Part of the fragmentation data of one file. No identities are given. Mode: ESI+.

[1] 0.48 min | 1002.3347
415.256;999 458.298;662 503.315;562 740.467;690 766.489;661 811.508;662 891.024;578 929.591;806 987.610;981

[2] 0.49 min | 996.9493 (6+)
414.270;598 441.270;545 458.293;542 485.295;666 634.401;510 766.475;520 855.533;671 987.605;578 1031.633;999 1075.661;491 1118.681;621 1207.747;509 1332.295;527 1533.959;482

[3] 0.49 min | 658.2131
403.548;181 415.254;999 439.255;234 441.272;192 459.283;753 476.306;235 503.309;698 547.338;344 548.342;198 591.363;245 634.401;201 635.386;349 650.409;209 652.413;325

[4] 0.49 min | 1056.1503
415.256;413 441.270;999 458.298;268 485.297;409 591.368;328 722.456;312 766.485;277 767.479;382 784.500;302 898.565;279 899.558;258 942.583;280 960.601;280 987.606;411

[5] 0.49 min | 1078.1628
415.258;786 441.271;999 458.295;398 485.300;908 529.326;739 547.339;416 591.357;364 634.402;421 635.394;710 855.518;361 898.563;376 942.582;374 1030.634;418 1075.678;701

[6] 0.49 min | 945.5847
414.269;785 415.257;434 441.271;741 459.283;951 485.296;805 502.324;707 546.347;762 591.371;422 678.432;435 722.453;425 784.495;779 828.523;480 872.549;999 916.563;677

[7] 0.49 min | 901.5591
414.270;394 415.255;861 441.270;999 459.283;990 485.298;813 503.311;718 529.325;412 591.363;729 679.420;923 767.472;414 811.502;725 854.532;402 855.528;433 899.553;457

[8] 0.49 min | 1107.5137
441.272;414 459.282;616 485.301;999 529.325;374 547.334;431 573.347;435 591.365;326 618.382;329 635.390;573 766.478;337 793.480;517 854.527;335 898.572;507 1030.630;382

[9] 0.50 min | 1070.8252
414.272;437 441.272;999 458.298;405 459.281;419 485.297;473 503.312;481 529.326;403 546.350;531 573.352;500 723.440;404 854.528;405 855.528;516 942.588;474 987.609;440

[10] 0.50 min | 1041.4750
441.272;722 458.297;553 459.282;675 485.295;515 503.308;688 529.325;682 591.358;999 661.397;526 811.505;540 828.515;618 855.536;645 898.572;563 960.595;497 1030.635;559

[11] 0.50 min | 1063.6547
414.272;509 415.254;503 441.272;585 502.326;421 503.314;490 590.372;432 634.407;518 661.407;458 723.465;458 811.494;462 898.558;418 987.609;432 1031.646;420 1048.645;999

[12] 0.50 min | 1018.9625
415.254;331 441.271;999 459.282;369 485.297;423 547.342;266 591.362;366 678.428;332 784.493;332 854.535;326 898.554;357 960.600;329 964.606;273 979.571;281 986.624;338

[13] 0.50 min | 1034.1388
441.271;978 459.283;999 503.315;454 529.317;417 591.369;394 635.394;421 899.549;580 916.570;402 942.592;416 974.109;385 986.612;385 987.601;424 1004.625;530 1031.643;480

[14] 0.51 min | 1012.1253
441.272;999 459.283;269 485.297;313 503.311;393 529.326;372 546.346;381 547.335;272 678.424;311 679.430;228 766.482;657 767.477;226 782.476;332 898.560;254 1004.622;260

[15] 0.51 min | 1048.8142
414.272;917 441.271;999 503.309;700 529.322;751 546.346;839 573.352;718 590.377;672 591.361;640 722.451;728 810.508;797 811.506;677 872.556;685 986.621;916 1031.635;728

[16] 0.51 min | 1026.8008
415.251;277 441.272;999 458.301;284 459.281;333 485.299;403 503.312;350 564.363;256 575.354;307 767.480;286 811.482;283 942.587;467 943.580;361 944.593;342 986.614;470

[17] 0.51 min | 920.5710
414.272;699 415.257;985 441.271;999 443.292;484 459.282;623 529.330;610 573.348;503 608.376;545 652.407;546 679.413;559 830.633;533 855.534;653 898.564;594 916.561;508

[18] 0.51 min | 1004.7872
414.272;561 415.257;677 441.273;999 459.283;694 502.323;547 573.348;665 590.380;748 591.356;508 635.394;736 743.174;558 811.496;779 899.558;999 954.762;551 960.610;511

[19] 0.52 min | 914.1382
415.256;684 441.274;768 459.280;731 503.314;547 529.319;529 543.794;490 566.638;526 573.347;736 593.692;476 598.377;570 723.439;999 784.491;713

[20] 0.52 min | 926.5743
415.258;851 441.269;752 546.351;637 661.392;594 762.169;792 828.518;723 899.538;743 916.572;999

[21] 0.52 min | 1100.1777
441.269;999 459.283;303 503.316;260 590.378;262 634.581;248 811.503;327 898.562;284 952.580;275 986.617;338

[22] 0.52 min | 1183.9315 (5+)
412.907;653 512.260;783 884.226;715 1195.000;795 1224.746;992 1466.601;830 1537.465;916 1797.059;945 2698.455;999

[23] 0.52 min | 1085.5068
441.271;904 502.327;603 503.313;702 622.166;599 634.401;698 679.417;608 766.487;999 800.065;607 828.516;666 854.544;884 883.928;599 899.558;600 942.565;662 1076.971;601

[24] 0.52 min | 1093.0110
441.272;999 458.300;598 485.300;727 527.589;566 575.635;546 617.373;521 640.866;663 730.865;526 748.280;565 1023.921;598

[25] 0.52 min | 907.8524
415.257;858 441.273;985 443.283;906 459.293;801 476.315;752 591.357;999 722.452;879 749.467;909 809.953;927 811.491;982

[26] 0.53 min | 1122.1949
402.734;613 441.271;999 485.296;800 502.321;607 529.334;567 898.558;979 1075.645;727

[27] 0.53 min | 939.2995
415.255;612 440.864;454 441.269;597 485.300;999 502.325;573 503.314;652 529.324;760 547.344;546 573.349;591 635.374;623 658.381;669 679.417;711 828.514;576 872.540;946

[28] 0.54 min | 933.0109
441.269;999 503.314;910 511.064;671 617.373;833 898.846;883

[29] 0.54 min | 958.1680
441.272;999 520.336;871 854.524;957

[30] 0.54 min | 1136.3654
441.273;866 550.504;766 725.482;860 939.414;922 976.565;881 1004.623;999 1004.945;844

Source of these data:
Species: Homo sapiens
MS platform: Thermo Q Exactive Orbitrap
Preparation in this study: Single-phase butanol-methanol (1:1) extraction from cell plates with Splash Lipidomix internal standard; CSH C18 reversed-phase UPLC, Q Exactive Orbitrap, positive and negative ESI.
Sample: strain: LNCaP AI; extract: butanol-methanol (1:1); material: LNCaP AI cells; method: positive polarity, reversed-phase C18; chromatography: Reversed phase; Acquity CSH C18 (100 x 2.1mm, 1.7um)
Study: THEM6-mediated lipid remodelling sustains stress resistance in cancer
